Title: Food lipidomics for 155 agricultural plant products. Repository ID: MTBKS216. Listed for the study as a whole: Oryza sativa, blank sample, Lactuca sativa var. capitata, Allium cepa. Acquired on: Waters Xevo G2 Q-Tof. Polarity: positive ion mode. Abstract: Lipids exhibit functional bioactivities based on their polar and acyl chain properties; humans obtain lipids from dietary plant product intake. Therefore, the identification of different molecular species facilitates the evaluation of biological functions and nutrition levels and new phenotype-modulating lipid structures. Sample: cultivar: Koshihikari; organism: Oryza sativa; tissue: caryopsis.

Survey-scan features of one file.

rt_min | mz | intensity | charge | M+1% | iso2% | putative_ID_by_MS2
3.60 | 441.297 | 2.4e3 | - | - | - |
3.63 | 399.346 | 8.9e3 | 1 | 28 | - |
3.70 | 876.560 | 5.9e3 | 1 | 48 | - |
3.70 | 488.394 | 5.1e3 | - | - | - |
3.70 | 608.465 | 2.2e3 | - | - | - |
3.72 | 433.332 | 2.5e3 | 1 | 21 | - |
3.72 | 165.093 | 2.1e3 | - | - | - |
3.74 | 424.333 | 1.9e4 | 1 | 29 | - |
3.76 | 423.325 | 1.3e4 | - | - | - |
3.76 | 716.525 | 3.0e3 | - | - | - |
3.79 | 421.381 | 2.0e3 | - | - | - |
3.80 | 633.447 | 7.6e3 | 1 | 42 | - |
3.81 | 956.633 | 3.5e3 | 1 | 57 | - |
3.81 | 961.586 | 3.1e3 | - | - | - |
3.81 | 211.134 | 2.4e3 | - | - | - |
3.81 | 651.546 | 2.0e3 | - | - | - |
3.82 | 650.534 | 4.4e3 | - | - | - |
3.82 | 615.496 | 3.8e3 | - | - | - |
3.84 | 852.559 | 3.2e4 | 1 | 45 | 13 | PI 34:2, C43H79O13P [M+NH4]+
3.84 | 780.550 | 2.5e4 | 1 | 46 | - | PC 36:5, C44H78NO8P [M+H]+
3.84 | 835.530 | 7.5e3 | 1 | 48 | - |
3.84 | 857.513 | 6.0e3 | 1 | 51 | - |
3.85 | 429.375 | 9.7e3 | 1 | 43 | - |
3.85 | 392.288 | 3.4e3 | - | - | - |
3.87 | 730.537 | 2.2e4 | 1 | 38 | - | PC 32:2, C40H76NO8P [M+H]+
3.90 | 878.575 | 1.2e4 | 1 | 63 | 14 | PI 36:3, C45H81O13P [M+NH4]+
3.90 | 792.565 | 2.9e3 | - | - | - |
3.90 | 485.427 | 2.8e3 | 1 | 34 | - |
3.92 | 427.378 | 3.5e4 | 1 | 28 | - |
3.92 | 444.404 | 1.3e4 | 1 | 28 | - |
3.92 | 149.931 | 1.9e3 | - | - | - |
3.95 | 764.540 | 5.5e3 | - | - | - |
3.95 | 765.557 | 2.6e3 | - | - | - |
3.95 | 447.343 | 2.5e3 | - | - | - |
3.95 | 688.494 | 2.1e3 | - | - | - |
3.96 | 728.523 | 3.1e3 | - | - | - |
3.97 | 591.499 | 2.9e3 | - | - | - |
4.01 | 963.603 | 4.7e3 | - | - | - |
4.01 | 626.535 | 2.2e3 | - | - | - |
4.02 | 756.554 | 1.7e4 | 1 | 44 | 12 | PC 34:3, C42H78NO8P [M+H]+
4.02 | 958.644 | 6.5e3 | 1 | 69 | - |
4.02 | 423.327 | 3.7e3 | - | - | - |
4.03 | 707.538 | 3.3e3 | - | - | - |
4.05 | 617.513 | 3.3e3 | 1 | 44 | 13 |
4.05 | 445.368 | 3.2e3 | - | - | - |
4.05 | 652.552 | 3.2e3 | 1 | 49 | 28 |
4.06 | 782.567 | 3.4e5 | 1 | 49 | 14 |
4.06 | 854.574 | 1.9e4 | 1 | 49 | 15 | PI 34:1, C43H81O13P [M+NH4]+
4.06 | 804.550 | 5.7e3 | 1 | 33 | - |
4.06 | 837.547 | 5.5e3 | 1 | 51 | - |
4.06 | 516.425 | 4.0e3 | - | - | - |
4.06 | 859.529 | 3.3e3 | - | - | - |
4.06 | 577.518 | 3.0e3 | - | - | - |
4.06 | 228.196 | 2.0e3 | - | - | - |
4.08 | 744.555 | 2.2e3 | - | - | - |
4.12 | 732.552 | 3.4e4 | 1 | 44 | 11 |
4.14 | 740.522 | 3.1e4 | 1 | 45 | 12 | PE 36:4, C41H74NO8P [M+H]+
4.14 | 650.534 | 7.5e3 | 1 | 44 | - |
4.14 | 880.596 | 6.6e3 | 1 | 52 | 12 |
4.14 | 704.520 | 4.1e3 | - | - | - |
4.14 | 392.285 | 2.8e3 | - | - | - |
4.14 | 762.502 | 2.6e3 | - | - | - |
4.16 | 880.586 | 6.6e3 | 1 | 52 | 12 |
4.16 | 787.574 | 2.2e3 | 1 | 31 | - |
4.18 | 766.561 | 5.5e3 | - | - | - |
4.20 | 730.537 | 5.9e3 | 1 | 52 | - |
4.20 | 939.601 | 4.6e3 | 1 | 58 | - |
4.20 | 935.645 | 3.1e3 | - | - | - |
4.22 | 796.527 | 2.2e3 | 1 | 52 | - |
4.23 | 758.568 | 3.8e5 | 1 | 49 | 13 | PC 34:2, C42H80NO8P [M+H]+
4.23 | 399.361 | 1.3e4 | 1 | 23 | - |
4.23 | 780.550 | 9.6e3 | 1 | 44 | - |
4.23 | 816.625 | 3.4e3 | - | - | - |
4.25 | 965.621 | 2.5e3 | - | - | - |
4.27 | 960.662 | 5.0e3 | - | - | - |
4.27 | 416.363 | 2.5e3 | - | - | - |
4.31 | 784.585 | 7.7e5 | 1 | 47 | 14 |
4.31 | 806.566 | 1.4e4 | 1 | 40 | 9 |
4.31 | 842.638 | 8.1e3 | 1 | 49 | 16 |
4.31 | 822.545 | 2.8e3 | 1 | 49 | - |
4.31 | 626.542 | 2.7e3 | - | - | - |
4.33 | 716.521 | 4.8e4 | 1 | 46 | 10 | PE 34:2, C39H74NO8P [M+H]+
4.33 | 738.511 | 2.4e3 | - | - | - |
4.36 | 796.593 | 6.4e3 | - | - | - |
4.36 | 801.554 | 1.9e3 | - | - | - |
4.38 | 742.538 | 4.6e4 | 1 | 44 | - | PE 36:3, C41H76NO8P [M+H]+
4.38 | 652.549 | 7.5e3 | - | - | - |
4.38 | 706.541 | 4.5e3 | - | - | - |
4.38 | 764.521 | 4.3e3 | - | - | - |
4.41 | 413.376 | 2.9e4 | 1 | 26 | - |
4.41 | 734.570 | 2.0e4 | 1 | 42 | 13 |
4.44 | 772.585 | 5.9e3 | - | - | - |
4.47 | 732.553 | 6.7e3 | 1 | 31 | - |
4.47 | 397.382 | 6.4e3 | - | - | - |
4.50 | 760.583 | 5.5e5 | 1 | 47 | 13 | C42H82NO8P [M+H]+
4.50 | 782.565 | 1.3e4 | 1 | 52 | - | C42H82NNaO8P+
4.50 | 818.635 | 5.4e3 | 1 | 58 | - |
4.50 | 431.383 | 5.0e3 | - | - | - |
4.55 | 409.379 | 2.0e3 | - | - | - |
4.59 | 786.598 | 5.0e5 | 1 | 49 | 14 | C44H85NO8P+
4.59 | 718.538 | 2.6e4 | - | - | - | PE 34:1, C39H76NO8P [M+H]+
4.59 | 808.581 | 1.2e4 | 1 | 44 | 11 |
4.59 | 824.559 | 3.0e3 | 1 | 41 | - |
4.59 | 720.543 | 2.8e3 | - | - | - |
4.59 | 845.654 | 2.6e3 | - | - | - |
4.62 | 798.609 | 4.4e3 | - | - | - |
4.62 | 740.516 | 3.5e3 | - | - | - |
4.62 | 149.932 | 2.0e3 | - | - | - |
4.65 | 654.566 | 3.5e3 | 1 | 30 | - |
4.68 | 770.613 | 3.4e4 | 1 | 52 | - | C44H83NO9 [M+H]+
4.68 | 744.552 | 1.6e4 | - | - | - |
4.68 | 792.595 | 7.4e3 | - | - | - |
4.68 | 745.567 | 3.9e3 | - | - | - |
4.71 | 812.612 | 5.8e3 | 1 | 52 | - |
4.73 | 632.525 | 4.6e4 | 1 | 42 | 10 | DG 36:5, C39H66O5 [M+NH4]+
4.74 | 637.482 | 5.2e3 | 1 | 45 | - |
4.74 | 653.454 | 2.7e3 | - | - | - |
4.74 | 423.397 | 2.0e3 | - | - | - |
4.76 | 228.199 | 2.3e3 | - | - | - |
4.78 | 582.508 | 1.8e4 | 1 | 41 | - |
4.80 | 587.464 | 4.0e3 | 1 | 40 | - |
4.80 | 279.159 | 2.7e3 | - | - | - |
4.81 | 561.488 | 8.4e3 | 1 | 32 | - |
4.81 | 579.520 | 3.1e3 | 1 | 27 | - |
4.81 | 170.129 | 2.0e3 | - | - | - |
4.84 | 595.587 | 2.8e3 | - | - | - |
4.85 | 537.534 | 3.7e4 | 1 | 37 | 7 |
4.87 | 228.197 | 2.0e3 | - | - | - |
4.92 | 409.383 | 6.4e4 | 1 | 33 | 5 |
4.92 | 603.440 | 5.5e3 | 1 | 39 | - |
4.92 | 191.180 | 3.6e3 | - | - | - |
4.95 | 788.617 | 2.7e4 | 1 | 47 | 12 | PC 36:1, C44H86NO8P [M+H]+
4.95 | 608.526 | 1.9e4 | 1 | 46 | - |
4.95 | 613.480 | 2.8e3 | 1 | 38 | - |
5.01 | 634.541 | 4.0e5 | 1 | 43 | 11 |
5.01 | 655.472 | 1.3e4 | 1 | 47 | - |
5.01 | 675.567 | 1.2e4 | - | - | - |
5.01 | 814.632 | 6.1e3 | 1 | 42 | - |
5.01 | 648.555 | 5.7e3 | - | - | - |
5.01 | 816.654 | 4.4e3 | - | - | - |
5.01 | 662.573 | 3.1e3 | - | - | - |
5.01 | 704.584 | 2.7e3 | - | - | - |
5.01 | 663.576 | 2.4e3 | - | - | - |
5.01 | 677.577 | 2.3e3 | 1 | 36 | - |
5.03 | 639.497 | 2.7e4 | 1 | 42 | 11 |
5.07 | 383.367 | 3.8e4 | 1 | 32 | - |
5.07 | 1153.844 | 1.0e4 | - | - | - |
5.07 | 617.516 | 6.5e3 | - | - | - |
5.07 | 599.502 | 5.0e3 | - | - | - |
5.07 | 1155.851 | 2.9e3 | - | - | - |
5.10 | 1193.874 | 1.5e4 | 1 | 93 | - |
5.10 | 537.489 | 6.7e3 | 1 | 34 | - |
5.10 | 191.181 | 2.5e3 | - | - | - |
5.14 | 423.398 | 8.2e4 | 1 | 31 | - |
5.14 | 409.383 | 3.6e4 | 1 | 35 | - |
5.14 | 584.525 | 1.3e4 | 1 | 37 | - | C35H70NO5+
5.14 | 205.196 | 3.0e3 | - | - | - |
5.14 | 203.179 | 2.7e3 | - | - | - |
5.14 | 395.366 | 2.5e3 | - | - | - |
5.17 | 563.501 | 1.2e4 | - | - | - |
5.17 | 580.529 | 7.7e3 | - | - | - |
5.19 | 1170.869 | 1.9e3 | 1 | 101 | - |
5.21 | 594.454 | 3.4e3 | - | - | - |
5.22 | 680.479 | 1.6e4 | - | - | - | C42H67NO4P+
5.22 | 1186.967 | 2.1e3 | - | - | - |
5.25 | 610.541 | 3.8e5 | 1 | 40 | 10 | DG 34:2, C37H68O5 [M+NH4]+
5.25 | 615.497 | 2.4e4 | 1 | 43 | 11 |
5.25 | 663.453 | 1.6e4 | 1 | 51 | - |
5.25 | 631.471 | 1.1e4 | - | - | - |
5.25 | 593.515 | 4.8e3 | - | - | - |
5.25 | 624.557 | 4.2e3 | 1 | 57 | - |
5.25 | 579.438 | 3.0e3 | 1 | 58 | - |
5.25 | 726.619 | 2.1e3 | - | - | - |
5.25 | 633.475 | 2.0e3 | - | - | - |
5.25 | 722.518 | 1.9e3 | - | - | - |
5.28 | 397.382 | 1.3e4 | - | - | - |
5.28 | 651.569 | 8.7e3 | 1 | 46 | 14 |
5.28 | 680.588 | 2.1e3 | - | - | - |
5.31 | 575.504 | 1.4e4 | 1 | 37 | 8 |
5.31 | 337.275 | 2.8e3 | 1 | 17 | - |
5.33 | 636.556 | 6.4e5 | 1 | 43 | 11 | DG 36:3, C39H70O5 [M+NH4]+
5.33 | 565.567 | 3.1e4 | - | - | - |
5.33 | 641.511 | 2.2e4 | 1 | 39 | 9 |
5.33 | 677.581 | 1.6e4 | 1 | 49 | 10 |
5.33 | 650.569 | 5.7e3 | - | - | - |
5.33 | 664.586 | 4.4e3 | - | - | - |
5.33 | 339.285 | 3.1e3 | - | - | - |
5.33 | 659.489 | 2.3e3 | - | - | - |
5.33 | 411.398 | 1.9e3 | - | - | - |
5.37 | 423.399 | 2.8e4 | 1 | 31 | - |
5.37 | 657.486 | 1.1e4 | - | - | - |
5.37 | 634.482 | 3.0e3 | - | - | - |
5.41 | 619.529 | 6.6e3 | 1 | 49 | - |
5.41 | 676.549 | 3.2e3 | - | - | - |
5.43 | 601.518 | 1.9e4 | 1 | 42 | - |
5.43 | 195.065 | 2.4e3 | - | - | - |
5.45 | 593.457 | 2.6e3 | 1 | 36 | - |
5.48 | 844.687 | 9.3e3 | 1 | 47 | 21 |
5.49 | 866.669 | 3.1e3 | - | - | - |
5.50 | 149.932 | 2.4e3 | - | - | - |
5.51 | 586.541 | 1.0e4 | 1 | 38 | 10 |
5.51 | 788.636 | 2.6e3 | - | - | - |
5.51 | 427.379 | 1.9e3 | - | - | - |
5.53 | 591.500 | 2.3e3 | 1 | 52 | - |
5.58 | 633.483 | 9.2e3 | 1 | 43 | 15 |
5.58 | 656.614 | 2.8e3 | 1 | 32 | - |
5.60 | 612.556 | 2.8e5 | 1 | 42 | 10 | DG 34:1, C37H70O5 [M+NH4]+
5.60 | 617.512 | 2.2e4 | 1 | 39 | - |
5.60 | 595.528 | 1.1e4 | 1 | 39 | - |
5.60 | 653.583 | 7.1e3 | 1 | 67 | 15 |
5.60 | 313.273 | 5.7e3 | - | - | - |
5.60 | 626.571 | 4.5e3 | - | - | - |
5.60 | 928.753 | 2.1e3 | 1 | 63 | 25 |
5.62 | 682.595 | 2.4e3 | 1 | 52 | - |
5.64 | 826.672 | 3.7e3 | - | - | - |
5.68 | 638.571 | 4.2e5 | 1 | 43 | 11 | DG 36:2, C39H72O5 [M+NH4]+
5.68 | 577.518 | 1.9e4 | 1 | 33 | - |
5.68 | 339.290 | 6.8e3 | - | - | - |
5.68 | 666.599 | 4.8e3 | 1 | 35 | 18 |
5.70 | 679.595 | 1.0e4 | 1 | 61 | - |
5.70 | 659.500 | 1.0e4 | 1 | 36 | - |
5.70 | 621.546 | 8.3e3 | 1 | 46 | 6 |
5.70 | 652.578 | 5.9e3 | - | - | - |
5.74 | 643.527 | 2.1e4 | 1 | 35 | 9 |
5.74 | 652.586 | 5.1e3 | - | - | - |
5.74 | 708.615 | 2.4e3 | - | - | - |
5.76 | 603.534 | 2.1e4 | 1 | 38 | - |
5.76 | 678.565 | 7.0e3 | - | - | - |
5.80 | 764.636 | 3.2e3 | 1 | 42 | - |
5.82 | 664.586 | 1.1e4 | 1 | 45 | - |
5.84 | 593.598 | 6.0e3 | 1 | 54 | - |
5.85 | 392.292 | 1.9e3 | - | - | - |
5.86 | 452.483 | 2.4e3 | 1 | 33 | - |
5.86 | 790.655 | 4.0e3 | 1 | 62 | - |
5.87 | 392.288 | 2.5e3 | - | - | - |
5.88 | 228.194 | 2.8e3 | - | - | - |
5.90 | 682.634 | 6.2e3 | 1 | 39 | 9 |
5.90 | 995.776 | 1.9e3 | 1 | 86 | - |
5.91 | 169.087 | 1.9e3 | - | - | - |
5.92 | 928.756 | 5.5e3 | - | - | - |
5.92 | 928.762 | 4.8e3 | - | - | - |
5.92 | 427.378 | 2.0e3 | - | - | - |
5.93 | 804.671 | 6.4e3 | 1 | 47 | - |
5.93 | 392.291 | 2.4e3 | - | - | - |
5.95 | 809.625 | 2.8e3 | - | - | - |
5.96 | 930.774 | 2.6e3 | - | - | - |
5.96 | 228.197 | 2.4e3 | - | - | - |
5.96 | 392.284 | 2.2e3 | - | - | - |
5.96 | 929.768 | 1.9e3 | - | - | - |
5.97 | 872.722 | 1.9e3 | 1 | 75 | - |
5.97 | 1021.795 | 2.6e3 | - | - | - |
6.01 | 392.286 | 2.8e3 | - | - | - |
6.01 | 227.126 | 2.2e3 | - | - | - |
6.01 | 847.644 | 1.9e3 | 1 | 64 | 27 |
6.02 | 842.689 | 3.7e3 | 1 | 55 | - |
6.02 | 227.129 | 2.3e3 | - | - | - |
6.03 | 847.631 | 2.0e3 | - | - | - |
6.03 | 843.687 | 1.9e3 | - | - | - |
6.05 | 854.685 | 3.1e3 | 1 | 54 | - |
6.05 | 654.567 | 3.0e3 | 1 | 50 | - |
6.08 | 614.574 | 3.1e3 | - | - | - |
6.08 | 654.633 | 2.5e3 | - | - | - |
6.10 | 640.587 | 3.9e4 | 1 | 41 | 13 | DG 36:1, C39H74O5 [M+NH4]+
6.10 | 519.296 | 2.4e4 | 1 | 29 | 4 |
6.10 | 517.296 | 2.2e4 | 1 | 39 | - |
6.10 | 684.650 | 1.8e4 | 1 | 48 | - |
6.10 | 661.516 | 2.2e3 | 1 | 22 | - |
6.12 | 645.542 | 4.1e3 | 1 | 66 | - |
6.12 | 766.652 | 3.1e3 | 1 | 47 | - |
6.14 | 668.616 | 1.9e3 | - | - | - |
6.16 | 928.760 | 2.5e3 | 1 | 58 | - |
6.17 | 792.672 | 3.7e3 | 1 | 57 | 21 |
6.19 | 856.702 | 1.3e4 | 1 | 73 | 22 | C53H94NO7+
6.19 | 904.760 | 5.3e3 | 1 | 67 | 26 |
6.19 | 861.659 | 4.0e3 | 1 | 55 | - |
6.19 | 997.794 | 2.7e3 | 1 | 79 | - |
6.22 | 980.782 | 2.0e3 | - | - | - |
6.22 | 997.782 | 2.3e3 | - | - | - |
6.23 | 279.161 | 2.1e3 | - | - | - |
6.24 | 818.687 | 1.4e4 | 1 | 58 | 16 | C50H92NO7+
6.24 | 930.776 | 6.7e3 | 1 | 66 | 29 |
6.25 | 823.642 | 4.7e3 | 1 | 55 | - |
6.25 | 1023.812 | 2.7e3 | 1 | 89 | - |
6.27 | 666.603 | 1.2e4 | 1 | 43 | - | DG 38:2, C41H76O5 [M+NH4]+
6.27 | 830.686 | 1.1e4 | 1 | 60 | - |
6.27 | 671.558 | 2.0e3 | 1 | 51 | - |
6.29 | 835.644 | 3.8e3 | 1 | 57 | - |
6.32 | 392.287 | 2.7e3 | - | - | - |
6.34 | 690.636 | 4.1e3 | 1 | 33 | - |
6.35 | 668.653 | 2.8e4 | 1 | 44 | - |
6.35 | 698.667 | 4.4e3 | 1 | 63 | - |
6.39 | 880.763 | 2.0e3 | 1 | 60 | - |
6.41 | 832.701 | 5.4e4 | 1 | 61 | 18 | Sitoindoside I, C51H90O7 [M+NH4]+
6.41 | 837.656 | 1.1e4 | 1 | 59 | 15 |
6.41 | 910.748 | 5.4e3 | 1 | 64 | - |
6.41 | 480.516 | 3.3e3 | 1 | 44 | - |
6.42 | 853.633 | 2.8e3 | 1 | 59 | 20 |
6.42 | 904.758 | 2.3e3 | 1 | 77 | - |
6.47 | 912.759 | 3.5e3 | 1 | 49 | - |
6.49 | 906.771 | 4.8e3 | 1 | 67 | 23 |
6.51 | 858.717 | 1.1e4 | 1 | 54 | 33 |
6.52 | 863.674 | 4.6e3 | 1 | 61 | 27 |
6.54 | 251.185 | 2.0e3 | - | - | - |
6.54 | 570.526 | 2.0e3 | 1 | 38 | - |
6.55 | 932.790 | 4.8e3 | 1 | 59 | - |
6.55 | 392.293 | 2.2e3 | - | - | - |
6.55 | 129.104 | 2.1e3 | - | - | - |
6.57 | 149.932 | 2.2e3 | - | - | - |
6.58 | 427.377 | 2.2e3 | - | - | - |
6.59 | 682.668 | 4.3e3 | - | - | - |
6.60 | 712.682 | 4.4e3 | 1 | 59 | - |
6.60 | 683.663 | 2.1e3 | - | - | - |
6.60 | 934.798 | 1.9e3 | 1 | 32 | - |
6.61 | 668.618 | 8.0e3 | 1 | 42 | 14 |
6.66 | 912.763 | 3.8e4 | 1 | 63 | 23 | C57H102NO7+
6.66 | 917.720 | 5.5e3 | 1 | 51 | 15 |
6.66 | 886.746 | 4.7e3 | 1 | 77 | - |
6.66 | 1024.805 | 3.2e3 | - | - | - |
6.66 | 953.792 | 2.7e3 | 1 | 75 | - |
6.67 | 654.619 | 6.1e3 | 1 | 52 | 11 |
6.69 | 933.677 | 2.2e3 | - | - | - |
6.75 | 228.197 | 2.5e3 | - | - | - |
6.77 | 279.160 | 2.6e3 | - | - | - |
6.78 | 149.025 | 2.3e3 | - | - | - |
6.79 | 147.933 | 2.7e3 | - | - | - |
6.79 | 694.634 | 3.6e3 | - | - | - |
6.79 | 862.746 | 1.9e3 | - | - | - |
6.80 | 904.756 | 1.9e3 | - | - | - |
6.81 | 695.632 | 2.1e3 | - | - | - |
6.82 | 392.289 | 2.8e3 | - | - | - |
6.83 | 696.685 | 1.2e4 | 1 | 42 | 15 |
6.85 | 718.669 | 2.5e3 | 1 | 49 | - |
6.88 | 930.786 | 3.8e3 | 1 | 49 | - |
6.88 | 853.733 | 2.8e3 | - | - | - |
6.89 | 888.764 | 3.8e4 | 1 | 64 | 24 |
6.89 | 860.734 | 2.5e3 | - | - | - |
6.90 | 893.718 | 5.6e3 | 1 | 59 | 16 |
6.90 | 929.794 | 2.7e3 | - | - | - |
6.90 | 854.721 | 1.9e3 | 1 | 37 | - |
6.92 | 910.748 | 1.1e4 | 1 | 71 | - | C55H101NNaO7+
6.96 | 919.733 | 6.1e3 | 1 | 61 | - |
6.96 | 879.741 | 2.8e3 | - | - | - |
6.96 | 955.802 | 2.6e3 | 1 | 89 | - |
6.96 | 935.708 | 2.2e3 | 1 | 64 | - |
6.98 | 914.779 | 4.8e4 | 1 | 59 | - | C57H104NO7+
7.08 | 907.775 | 2.4e3 | - | - | - |
7.09 | 419.315 | 4.9e3 | - | - | - |
7.09 | 906.782 | 2.8e3 | 1 | 47 | 25 |
7.09 | 427.380 | 2.0e3 | 1 | 25 | - |
7.10 | 869.718 | 2.5e3 | 1 | 65 | - |
7.12 | 864.763 | 1.5e4 | 1 | 52 | 17 |
7.12 | 917.799 | 6.8e3 | - | - | - |
7.13 | 228.198 | 2.2e3 | - | - | - |
7.15 | 886.747 | 1.4e4 | 1 | 57 | - |
7.17 | 682.646 | 2.4e3 | - | - | - |
7.17 | 896.744 | 2.4e3 | - | - | - |
7.20 | 912.761 | 5.5e4 | 1 | 68 | - | C57H102NO7+
7.20 | 890.776 | 3.8e4 | 1 | 61 | 24 |
7.20 | 895.729 | 6.4e3 | - | - | - |
7.20 | 953.781 | 4.3e3 | - | - | - |
7.20 | 915.769 | 3.3e3 | - | - | - |
7.20 | 855.739 | 3.3e3 | 1 | 43 | - |
7.20 | 932.794 | 2.2e3 | 1 | 68 | 44 |
7.20 | 933.685 | 2.0e3 | 1 | 47 | - |
7.24 | 954.803 | 2.0e3 | - | - | - |
7.26 | 862.741 | 4.0e3 | 1 | 63 | - |
7.27 | 916.790 | 2.7e4 | 1 | 66 | - | C57H106NO7+
7.27 | 921.746 | 4.3e3 | 1 | 52 | - |
7.27 | 919.790 | 2.4e3 | - | - | - |
7.29 | 722.661 | 6.1e3 | 1 | 49 | - |
7.29 | 881.758 | 2.0e3 | 1 | 47 | - |
7.35 | 812.650 | 2.4e4 | 1 | 59 | 19 |
7.42 | 918.807 | 9.3e3 | 1 | 56 | 17 |
7.42 | 893.804 | 3.0e3 | - | - | - |
7.44 | 888.761 | 6.7e4 | 1 | 59 | 21 | C55H102NO7+
7.44 | 929.785 | 5.5e3 | 1 | 76 | - |
7.44 | 893.715 | 5.5e3 | 1 | 55 | - |
7.45 | 909.689 | 2.9e3 | 1 | 34 | - |
7.47 | 279.161 | 2.0e3 | - | - | - |
7.49 | 955.805 | 5.0e3 | 1 | 90 | - |
7.49 | 935.703 | 1.9e3 | - | - | - |
7.51 | 914.776 | 6.6e4 | 1 | 64 | - | C57H104NO7+
7.51 | 919.734 | 6.1e3 | 1 | 62 | 19 |
7.52 | 764.665 | 2.7e3 | 1 | 45 | - |
7.54 | 893.794 | 1.9e3 | - | - | - |
7.55 | 840.703 | 2.5e3 | 1 | 58 | - |
7.57 | 790.689 | 4.3e3 | - | - | - |
7.59 | 724.678 | 4.4e3 | 1 | 52 | - |
7.60 | 279.161 | 2.3e3 | - | - | - |
7.60 | 791.691 | 2.2e3 | - | - | - |
7.61 | 920.821 | 2.5e3 | - | - | - |
7.63 | 251.185 | 2.2e3 | - | - | - |
7.66 | 816.705 | 6.2e3 | - | - | - |
7.66 | 817.707 | 5.4e3 | - | - | - |
7.68 | 864.760 | 1.2e4 | 1 | 53 | 22 |
7.68 | 946.834 | 2.5e3 | 1 | 70 | - |
7.70 | 892.743 | 3.1e4 | 1 | 64 | 17 |
7.72 | 922.721 | 2.0e3 | - | - | - |
7.73 | 916.791 | 5.6e4 | 1 | 65 | 22 | C57H106NO7+
7.73 | 890.776 | 4.2e4 | 1 | 60 | - | C55H104NO7+
